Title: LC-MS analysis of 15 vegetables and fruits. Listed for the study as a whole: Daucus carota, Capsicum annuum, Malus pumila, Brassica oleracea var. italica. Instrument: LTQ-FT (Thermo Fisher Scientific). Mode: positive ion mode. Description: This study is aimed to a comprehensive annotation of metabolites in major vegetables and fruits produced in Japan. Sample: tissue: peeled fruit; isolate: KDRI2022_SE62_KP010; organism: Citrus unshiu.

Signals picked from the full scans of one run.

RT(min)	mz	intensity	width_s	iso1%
97.84	959.683	1.7e4	40	-
97.84	847.066	1.7e4	25	-
97.84	540.304	1.4e4	75	-
97.95	324.290	2.3e4	17	-
97.95	410.237	1.6e4	30	-
97.95	354.322	1.1e4	30	-
97.95	556.298	8.0e3	11	-
97.99	676.379	1.7e4	13	-
97.99	542.318	1.4e4	19	-
97.99	522.294	1.2e4	28	-
97.99	452.249	1.1e4	40	-
98.04	512.412	1.3e4	21	-
98.04	671.549	1.1e4	14	-
98.12	524.309	1.4e4	50	-
98.17	506.255	6.5e4	18	41
98.20	489.227	9.5e4	18	39
98.20	688.520	4.8e4	26	-
98.20	520.271	3.9e4	18	-
98.20	952.847	2.0e4	39	-
98.20	573.295	1.8e4	24	-
98.20	414.235	1.2e4	39	-
98.25	482.324	2.9e4	65	-
98.25	512.419	1.5e4	21	-
98.30	748.643	2.9e4	45	-
98.30	523.358	1.6e4	73	-
98.30	426.232	1.4e4	50	-
98.34	843.096	3.4e4	246	-
98.34	846.067	1.9e4	17	-
98.34	392.229	9.0e3	42	-
98.38	454.264	9.1e3	20	-
98.48	1127.622	1.7e4	22	-
98.54	644.495	5.8e4	22	37
98.54	614.740	5.3e4	143	-
98.54	658.519	1.6e4	30	-
98.54	329.289	1.1e4	30	-
98.59	670.717	1.4e4	18	-
98.59	510.293	1.3e4	78	-
98.59	239.212	1.0e4	57	-
98.59	283.262	9.7e3	16	-
98.65	645.591	2.0e4	20	-
98.65	466.267	1.4e4	60	-
98.65	450.272	9.9e3	17	-
98.75	482.266	1.3e4	45	-
98.80	512.275	1.6e4	101	-
98.80	671.555	1.4e4	37	-
98.80	614.494	1.3e4	18	-
98.88	600.469	5.6e4	24	30
98.93	427.379	2.0e4	93	-
98.93	470.262	1.5e4	73	-
98.93	749.409	1.3e4	23	-
98.93	558.306	1.1e4	48	-
99.01	445.120	6.4e4	30	42
99.01	598.346	9.2e3	23	-
99.06	463.129	2.3e4	27	-
99.10	847.080	1.7e4	31	-
99.10	570.456	1.7e4	37	-
99.10	371.101	1.3e4	43	-
99.26	952.843	2.2e4	52	-
99.26	959.681	2.1e4	95	-
99.26	484.399	1.4e4	21	-
99.26	556.292	1.3e4	27	-
99.26	427.376	1.2e4	40	-
99.31	556.442	5.6e4	24	-
99.31	283.263	9.7e3	42	-
99.36	645.584	2.2e4	39	-
99.36	414.236	1.1e4	45	-
99.45	392.229	8.1e3	30	-
99.50	964.824	3.7e4	98	-
99.50	962.241	3.1e4	79	-
99.50	655.577	1.3e4	42	-
99.54	675.750	6.1e4	116	-
99.54	524.305	1.5e4	23	-
99.54	602.349	1.3e4	31	-
99.54	508.301	1.0e4	24	-
99.58	951.840	2.8e4	103	-
99.63	512.416	4.2e4	19	-
99.63	482.260	1.3e4	58	-
99.63	249.206	1.2e4	48	-
99.68	502.294	7.8e3	23	-
99.72	937.861	2.9e4	80	-
99.72	355.285	2.2e4	23	-
99.76	649.559	4.3e4	23	-
99.76	654.580	4.1e4	101	-
99.76	528.298	1.3e4	16	-
99.80	670.705	1.5e4	26	-
99.80	428.337	1.5e4	144	-
99.80	834.630	1.3e4	26	-
99.80	663.451	9.0e3	35	-
99.85	310.310	2.4e4	24	-
99.92	938.866	2.0e4	77	-
99.92	839.161	1.6e4	43	-
100.01	653.578	7.1e4	120	-
100.12	468.390	3.5e4	24	-
100.12	645.591	2.6e4	80	-
100.12	746.552	1.2e4	24	-
100.16	524.313	1.8e4	26	-
100.16	642.572	1.4e4	20	-
100.16	480.289	1.4e4	21	-
100.20	671.963	5.4e4	238	-
100.20	676.375	1.6e4	20	-
